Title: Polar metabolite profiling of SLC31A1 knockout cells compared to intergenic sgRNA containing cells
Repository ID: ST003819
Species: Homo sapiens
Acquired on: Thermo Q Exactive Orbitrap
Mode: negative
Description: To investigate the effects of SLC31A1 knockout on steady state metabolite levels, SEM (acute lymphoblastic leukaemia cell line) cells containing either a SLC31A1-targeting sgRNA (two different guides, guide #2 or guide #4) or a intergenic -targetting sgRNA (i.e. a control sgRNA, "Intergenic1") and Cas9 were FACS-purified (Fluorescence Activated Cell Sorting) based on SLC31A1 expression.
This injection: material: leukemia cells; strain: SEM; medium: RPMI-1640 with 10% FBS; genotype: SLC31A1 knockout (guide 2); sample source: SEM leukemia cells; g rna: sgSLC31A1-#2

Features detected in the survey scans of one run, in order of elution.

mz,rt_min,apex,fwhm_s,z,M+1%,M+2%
191.029,12.39,1.8e5,8,-,-,-
182.993,12.39,1.4e5,13,-,-,-
137.024,12.39,1.1e5,62,-,-,-
223.025,12.39,1.1e5,12,-,-,-
299.041,12.39,1.1e5,13,-,-,-
190.949,12.39,1.1e5,8,-,-,-
154.014,12.41,3.2e5,15,-,-,-
328.068,12.41,2.5e5,15,-,-,-
267.015,12.41,1.8e5,18,-,-,-
339.057,12.41,1.2e5,16,-,-,-
156.004,12.41,1.2e5,33,-,-,-
244.046,12.43,8.2e5,12,1,11,-
154.005,12.43,2.0e5,18,-,-,-
297.047,12.43,1.4e5,27,-,-,-
387.969,12.43,1.2e5,14,-,-,-
235.046,12.43,1.0e5,25,-,-,-
213.004,12.43,9.8e4,49,-,-,-
103.999,12.43,9.8e4,38,-,-,-
229.035,12.45,8.5e5,15,1,15,-
388.966,12.45,5.2e5,13,-,-,-
177.004,12.45,5.0e5,33,-,-,-
227.020,12.45,2.3e5,34,-,-,-
205.035,12.45,2.2e5,15,-,-,-
359.062,12.45,1.8e5,23,-,-,-
340.931,12.45,1.3e5,43,-,-,-
604.070,12.45,1.2e5,15,-,-,-
429.067,12.45,1.1e5,18,-,-,-
226.035,12.45,1.1e5,14,-,-,-
299.005,12.45,9.8e4,14,-,-,-
358.955,12.45,9.8e4,18,-,-,-
163.025,12.47,1.2e6,15,1,8,-
108.004,12.47,7.8e5,6,-,-,-
310.988,12.47,6.3e5,12,-,-,-
101.024,12.47,4.1e5,14,-,-,-
175.025,12.47,3.8e5,15,-,-,-
396.971,12.47,3.3e5,16,-,-,-
157.014,12.47,2.1e5,12,-,-,-
343.031,12.47,2.0e5,18,-,-,-
466.943,12.47,1.3e5,8,-,-,-
197.977,12.48,1.2e6,23,-,-,-
309.992,12.48,1.4e5,12,-,-,-
169.014,12.48,1.3e5,38,-,-,-
249.025,12.50,1.1e6,12,1,11,-
197.911,12.50,5.3e5,25,-,-,-
391.052,12.50,1.3e5,40,-,-,-
98.025,12.50,9.6e4,64,-,-,-
198.062,12.52,6.4e5,20,-,-,-
198.004,12.52,2.4e5,22,-,-,-
259.046,12.52,2.4e5,15,-,-,-
277.056,12.52,2.1e5,15,-,-,-
153.019,12.52,1.8e5,21,-,-,-
321.046,12.54,6.2e5,14,1,21,-
261.025,12.54,3.7e5,13,-,-,-
381.048,12.54,2.6e5,14,-,-,-
405.068,12.54,1.9e5,5,-,-,-
183.030,12.54,1.1e5,26,-,-,-
417.067,12.54,1.0e5,39,-,-,-
139.023,12.54,9.8e4,36,-,-,-
215.020,12.56,4.2e5,18,-,-,-
154.049,12.56,2.3e5,7,-,-,-
365.036,12.56,1.5e5,14,-,-,-
423.078,12.56,1.4e5,38,-,-,-
257.925,12.56,1.3e5,23,-,-,-
377.072,12.56,1.3e5,11,-,-,-
95.014,12.56,1.0e5,63,-,-,-
146.046,12.56,1.0e5,26,-,-,-
337.041,12.58,8.6e5,12,1,10,-
153.946,12.58,3.1e5,18,-,-,-
303.036,12.58,3.0e5,25,-,-,-
153.986,12.58,1.4e5,8,-,-,-
198.008,12.58,1.2e5,28,-,-,-
380.052,12.58,9.7e4,6,-,-,-
349.078,12.58,9.6e4,20,-,-,-
198.066,12.60,1.7e5,18,-,-,-
198.015,12.60,1.7e5,16,-,-,-
200.998,12.60,1.2e5,16,-,-,-
311.041,12.60,1.1e5,14,-,-,-
287.052,12.60,1.0e5,9,-,-,-
286.068,12.62,7.8e5,11,-,-,-
319.031,12.62,4.4e5,11,-,-,-
351.038,12.62,2.8e5,11,-,-,-
326.060,12.62,2.7e5,11,-,-,-
377.036,12.62,2.0e5,22,-,-,-
197.954,12.62,1.5e5,9,-,-,-
239.140,12.62,1.3e5,40,-,-,-
461.903,12.62,1.3e5,39,-,-,-
154.009,12.62,1.2e5,25,-,-,-
301.020,12.62,1.1e5,16,-,-,-
170.994,12.62,9.8e4,12,-,-,-
201.040,12.62,9.7e4,16,-,-,-
297.025,12.62,9.3e4,27,-,-,-
151.994,12.64,1.1e6,30,-,-,-
108.004,12.64,8.4e5,9,-,-,-
153.990,12.64,6.5e5,15,-,-,-
792.939,12.64,1.3e5,29,-,-,-
327.036,12.64,1.3e5,52,-,-,-
363.038,12.64,1.2e5,16,-,-,-
656.891,12.64,1.1e5,12,-,-,-
260.041,12.64,1.0e5,9,-,-,-
90.971,12.66,2.1e5,39,-,-,-
166.015,12.66,1.3e5,88,-,-,-
201.986,12.66,1.2e5,55,-,-,-
325.041,12.66,1.0e5,9,-,-,-
133.014,12.68,1.0e6,12,1,6,-
459.905,12.68,2.1e5,50,-,-,-
197.010,12.68,2.1e5,18,-,-,-
287.071,12.68,1.2e5,8,-,-,-
211.025,12.70,1.5e5,22,-,-,-
271.046,12.70,1.2e5,21,-,-,-
427.940,12.70,1.2e5,31,-,-,-
365.994,12.70,1.1e5,15,-,-,-
657.890,12.70,9.6e4,19,-,-,-
305.051,12.72,8.9e5,15,1,15,-
235.942,12.72,1.5e5,32,-,-,-
108.004,12.76,1.1e6,7,1,12,-
197.958,12.76,1.9e5,15,-,-,-
198.018,12.76,1.6e5,13,-,-,-
247.046,12.76,1.3e5,40,-,-,-
181.992,12.76,9.3e4,34,-,-,-
154.005,12.78,3.2e5,32,-,-,-
366.029,12.78,1.7e5,14,-,-,-
154.966,12.78,1.4e5,20,-,-,-
124.994,12.80,1.5e5,19,-,-,-
183.013,12.80,1.1e5,33,-,-,-
385.041,12.82,6.6e5,16,1,24,-
117.019,12.82,5.1e5,11,-,-,-
410.019,12.82,1.4e5,13,-,-,-
422.087,12.82,1.1e5,9,-,-,-
243.014,12.82,1.1e5,29,-,-,-
236.105,12.82,1.1e5,7,-,-,-
151.981,12.82,9.9e4,12,-,-,-
137.997,12.82,9.6e4,12,-,-,-
155.996,12.82,9.4e4,7,-,-,-
197.911,12.84,9.7e5,15,-,-,-
96.004,12.84,2.5e5,32,-,-,-
289.020,12.84,1.8e5,27,-,-,-
209.009,12.84,1.1e5,13,-,-,-
197.999,12.86,7.1e5,40,-,-,-
333.046,12.86,2.4e5,45,-,-,-
107.991,12.86,1.4e5,22,-,-,-
440.944,12.86,1.3e5,18,-,-,-
253.944,12.86,1.2e5,38,-,-,-
277.959,12.86,1.1e5,34,-,-,-
153.990,12.88,8.9e5,20,-,-,-
154.996,12.88,8.1e5,40,-,-,-
460.900,12.88,5.9e5,52,-,-,-
138.986,12.88,5.7e5,34,-,-,-
168.984,12.88,4.1e5,68,-,-,-
239.020,12.88,2.1e5,27,-,-,-
124.998,12.88,1.9e5,15,-,-,-
185.987,12.88,1.3e5,54,-,-,-
445.062,12.88,1.0e5,28,-,-,-
151.994,12.90,1.5e6,18,-,-,-
198.986,12.90,1.3e6,46,-,-,-
108.004,12.90,1.2e6,15,-,-,-
110.991,12.90,1.1e6,39,1,10,-
139.994,12.90,6.3e5,46,-,-,-
125.007,12.90,4.8e5,34,-,-,-
161.036,12.90,9.3e4,6,-,-,-
136.994,12.91,1.5e6,34,-,-,-
152.989,12.91,1.2e6,57,-,-,-
297.912,12.91,6.2e5,42,1,26,-
219.014,12.91,3.9e5,11,-,-,-
275.964,12.91,2.8e5,22,-,-,-
259.961,12.91,2.7e5,29,-,-,-
126.986,12.91,2.2e5,13,-,-,-
135.986,12.93,8.3e5,35,-,-,-
219.968,12.93,7.1e5,40,-,-,-
122.991,12.93,5.7e5,34,-,-,-
418.962,12.93,3.5e5,18,-,-,-
154.994,12.93,3.3e5,33,-,-,-
226.018,12.93,1.7e5,27,-,-,-
325.933,12.93,1.3e5,31,-,-,-
107.995,12.93,1.1e5,26,-,-,-
198.060,12.95,9.5e5,26,1,7,-
307.031,12.95,4.1e5,27,-,-,-
167.989,12.95,3.0e5,30,-,-,-
343.031,12.95,2.1e5,19,-,-,-
200.994,12.95,1.8e5,27,-,-,-
152.997,12.95,1.6e5,16,-,-,-
294.993,12.95,1.3e5,24,-,-,-
427.957,12.95,1.2e5,4,-,-,-
214.985,12.95,1.2e5,43,-,-,-
153.947,12.97,3.5e5,9,-,-,-
197.967,12.97,2.5e5,16,-,-,-
379.052,12.97,9.8e4,12,-,-,-
168.012,12.97,9.6e4,20,-,-,-
136.040,12.97,9.4e4,8,-,-,-
153.991,12.99,4.7e5,12,-,-,-
201.040,12.99,3.1e5,12,-,-,-
154.049,12.99,2.4e5,11,-,-,-
313.056,12.99,1.4e5,8,-,-,-
124.003,12.99,1.2e5,7,-,-,-
357.047,13.01,1.9e5,27,-,-,-
93.034,13.01,1.2e5,37,-,-,-
139.023,13.01,9.4e4,14,-,-,-
521.983,13.03,1.0e6,14,-,-,-
543.949,13.03,3.9e5,14,-,-,-
153.946,13.03,2.4e5,6,-,-,-
149.009,13.03,1.0e5,15,-,-,-
80.965,13.05,3.7e5,459,-,-,-
295.031,13.05,3.3e5,14,-,-,-
271.473,13.05,1.6e5,11,-,-,-
545.950,13.05,1.0e5,12,-,-,-
145.014,13.07,2.6e5,19,-,-,-
75.009,13.07,1.8e5,58,-,-,-
87.009,13.09,3.5e5,17,-,-,-
522.986,13.09,1.4e5,13,-,-,-
544.953,13.09,1.3e5,13,-,-,-
363.057,13.11,2.4e5,17,-,-,-
209.009,13.11,2.0e5,14,-,-,-
117.019,13.11,1.5e5,108,-,-,-
112.988,13.11,9.8e4,6,-,-,-
305.051,13.13,1.3e6,14,1,15,-
391.052,13.13,3.4e5,15,-,-,-
216.015,13.15,2.9e5,13,-,-,-
309.046,13.15,2.3e5,19,-,-,-
403.052,13.15,1.5e5,50,-,-,-
381.031,13.19,4.2e5,13,1,15,-
375.057,13.23,3.0e5,31,1,21,-
353.036,13.23,1.9e5,13,-,-,-
236.020,13.25,8.7e5,13,1,13,-
247.009,13.27,5.7e5,12,1,10,-
331.031,13.31,1.4e5,80,-,-,-
329.052,13.31,1.2e5,23,-,-,-
394.938,13.31,1.2e5,212,-,-,-
155.035,13.33,1.1e5,14,-,-,-
265.935,13.33,9.5e4,22,-,-,-
263.041,13.35,3.9e5,16,-,-,-
313.998,13.35,3.5e5,12,1,18,-
125.024,13.35,3.0e5,13,-,-,-
227.020,13.35,2.3e5,14,-,-,-
197.009,13.37,4.4e5,14,1,12,-
151.004,13.37,3.1e5,12,-,-,-
203.020,13.37,2.1e5,13,-,-,-
240.054,13.37,1.4e5,10,-,-,-
148.040,13.37,1.0e5,12,-,-,-
137.024,13.37,9.4e4,69,-,-,-
217.035,13.39,2.4e5,24,-,-,-
240.871,13.39,2.3e5,30,-,-,-
237.871,13.39,1.6e5,30,-,-,-
243.015,13.39,1.4e5,19,-,-,-
242.873,13.39,9.8e4,34,-,-,-
239.871,13.39,9.6e4,25,-,-,-
321.047,13.41,2.2e5,18,-,-,-
255.015,13.41,1.4e5,17,-,-,-
171.030,13.41,1.0e5,18,-,-,-
159.030,13.43,7.7e5,13,1,8,-
277.020,13.43,1.8e5,39,-,-,-
405.068,13.43,1.3e5,19,-,-,-
231.015,13.45,7.5e5,12,1,9,-
257.030,13.45,3.1e5,13,1,14,-
230.962,13.45,1.4e5,33,-,-,-
234.872,13.45,1.2e5,34,-,-,-
261.025,13.47,5.4e5,13,1,11,-
189.041,13.47,3.0e5,12,-,-,-
215.020,13.47,1.8e5,13,-,-,-
238.870,13.49,1.6e5,26,-,-,-
154.015,13.49,1.2e5,131,-,-,-
185.969,13.51,2.8e5,35,-,-,-
231.955,13.51,1.8e5,32,-,-,-
393.068,13.51,1.1e5,16,-,-,-
213.004,13.53,4.5e5,13,1,9,-
198.004,13.53,3.0e5,64,-,-,-
138.968,13.53,2.4e5,30,-,-,-
169.014,13.53,2.1e5,17,-,-,-
204.999,13.53,1.0e5,27,-,-,-
247.010,13.57,4.3e5,12,1,9,-
258.921,13.57,3.2e5,289,-,-,-
252.981,13.59,1.2e5,22,-,-,-
347.026,13.63,1.3e5,20,-,-,-
334.990,13.71,2.1e5,81,-,-,-
193.014,13.73,1.6e5,13,-,-,-
327.078,13.75,9.5e4,18,-,-,-
215.997,13.77,5.7e5,17,1,10,-
161.009,13.77,3.8e5,20,-,-,-
153.112,13.77,3.7e5,20,-,-,-
145.098,13.77,1.5e5,15,-,-,-
367.052,13.79,6.4e5,25,1,14,-
364.026,13.81,2.3e5,12,-,-,-
361.042,13.81,1.3e5,54,-,-,-
196.062,13.81,1.2e5,9,-,-,-
342.045,13.83,6.4e5,12,1,13,-
110.025,13.83,3.6e5,11,-,-,-
424.036,13.83,1.9e5,11,1,22,-
284.041,13.83,1.9e5,11,-,-,-
189.041,13.85,1.9e5,13,-,-,-
216.051,13.85,1.8e5,11,-,-,-
502.013,13.85,1.5e5,8,-,-,-
172.062,13.85,9.3e4,9,-,-,-
145.014,13.87,2.6e5,13,-,-,-
112.988,13.87,1.4e5,6,-,-,-
209.009,13.87,9.5e4,18,-,-,-
301.020,13.89,1.1e5,19,-,-,-
220.025,13.93,3.2e5,15,1,16,-
112.988,13.95,2.2e5,8,-,-,-
139.007,13.95,1.0e5,71,-,-,-
319.031,13.97,2.5e5,15,-,-,-
139.975,13.97,1.1e5,14,-,-,-
257.981,14.03,3.8e5,101,-,-,-
157.014,14.03,1.4e5,13,-,-,-
311.902,14.09,1.3e5,92,-,-,-
283.961,14.11,3.6e5,98,2,31,-
350.975,14.15,1.5e5,103,-,-,-
196.979,14.15,1.3e5,49,-,-,-
231.948,14.17,1.5e5,40,-,-,-
292.891,14.19,7.9e5,98,-,-,-
294.888,14.24,1.1e5,93,-,-,-
313.931,14.26,2.0e5,84,-,-,-
135.030,14.28,7.3e5,93,-,-,-
235.079,14.28,1.2e5,21,-,-,-
174.955,14.30,5.2e5,91,-,-,-
233.924,14.30,3.6e5,91,-,-,-
221.155,14.30,1.2e5,271,-,-,-
173.958,14.32,7.9e5,93,-,-,-
131.083,14.32,5.5e5,19,-,-,-
310.902,14.32,5.1e5,96,-,-,-
178.060,14.32,1.5e5,21,-,-,-
235.954,14.32,1.4e5,43,-,-,-
234.922,14.34,2.1e5,91,-,-,-
205.095,14.34,1.6e5,19,-,-,-
183.113,14.36,1.3e6,19,-,-,-
76.970,14.36,9.5e5,167,-,-,-
155.947,14.36,3.7e5,90,1,14,-
138.093,14.36,2.9e5,20,-,-,-
195.086,14.36,2.2e5,20,-,-,-
174.962,14.38,1.2e5,93,-,-,-
242.031,14.42,2.5e5,13,1,11,-
259.009,14.42,2.2e5,13,1,13,-
361.041,14.42,1.6e5,33,-,-,-
187.025,14.44,1.4e5,13,-,-,-
273.025,14.48,2.2e5,14,1,12,-
156.944,14.50,2.7e5,96,-,-,-
193.014,14.58,1.5e5,12,-,-,-
208.935,14.64,2.2e5,98,-,-,-
293.891,14.64,1.6e5,96,-,-,-
286.912,14.66,1.5e5,91,-,-,-
444.024,14.70,1.6e5,17,-,-,-
213.999,14.74,1.2e5,12,-,-,-
192.911,14.78,3.0e5,89,-,-,-
94.993,14.78,1.7e5,96,-,-,-
272.883,14.82,1.3e6,127,-,-,-
195.906,14.82,8.8e5,117,-,-,-
96.977,14.86,3.3e5,31,-,-,-
273.883,14.86,2.6e5,102,-,-,-
239.140,14.86,1.6e5,278,-,-,-
194.940,14.86,1.3e5,142,-,-,-
350.861,14.88,2.7e5,110,-,-,-
196.903,14.88,2.3e5,102,-,-,-
112.937,14.96,3.0e5,37,-,-,-
117.929,14.96,2.1e5,84,-,-,-
274.880,14.96,1.5e5,144,-,-,-
149.009,14.96,1.1e5,14,-,-,-
225.004,15.04,1.7e5,16,-,-,-
271.009,15.12,1.3e5,14,-,-,-
209.009,15.18,1.0e5,19,-,-,-
210.932,15.22,1.0e5,93,-,-,-
96.977,15.24,3.1e5,14,-,-,-
147.030,15.26,1.9e5,126,-,-,-
135.030,15.28,5.0e5,16,-,-,-
135.030,15.34,5.1e5,46,-,-,-
370.945,15.38,1.3e5,43,-,-,-
381.988,15.46,3.9e5,13,1,15,-
485.879,15.52,2.3e5,46,-,-,-
389.037,15.52,1.0e5,16,-,-,-
260.874,15.54,5.3e5,20,-,-,-
358.838,15.54,1.2e5,19,-,-,-
640.837,15.54,1.0e5,29,-,-,-
174.947,15.54,1.0e5,18,-,-,-
362.822,15.54,9.9e4,19,-,-,-
135.945,15.56,4.9e5,44,-,-,-
158.925,15.56,2.5e5,18,-,-,-
396.865,15.56,1.4e5,28,1,35,-
96.960,15.56,1.2e5,13,-,-,-
318.858,15.58,9.9e5,17,-,-,-
191.020,15.58,9.4e5,19,1,7,3
336.899,15.58,3.2e5,183,1,26,13
340.840,15.58,2.8e5,16,-,-,-
254.884,15.58,1.9e5,40,-,-,-
282.856,15.58,1.8e5,22,-,-,-
390.982,15.58,1.5e5,17,-,-,-
474.843,15.58,1.3e5,26,-,-,-
331.031,15.58,1.1e5,16,-,-,-
110.940,15.58,1.1e5,26,-,-,-
137.941,15.60,1.8e5,30,-,-,-
139.007,15.60,1.5e5,109,-,-,-
562.858,15.62,2.9e5,43,1,35,-
245.971,15.62,1.8e5,25,-,-,-
484.879,15.64,8.4e5,56,-,-,-
115.004,15.64,1.4e5,18,-,-,-
466.869,15.66,1.7e5,56,-,-,-
544.846,15.66,9.6e4,46,-,-,-
388.892,15.68,1.8e5,59,-,-,-
486.876,15.68,1.6e5,46,1,31,-
170.997,15.72,4.3e5,206,-,-,-
370.944,15.72,1.3e5,60,-,-,-
96.977,15.76,3.1e5,24,-,-,-
412.955,15.78,3.8e5,18,-,-,-
398.825,15.78,1.4e5,16,-,-,-
411.998,15.84,1.1e5,16,-,-,-
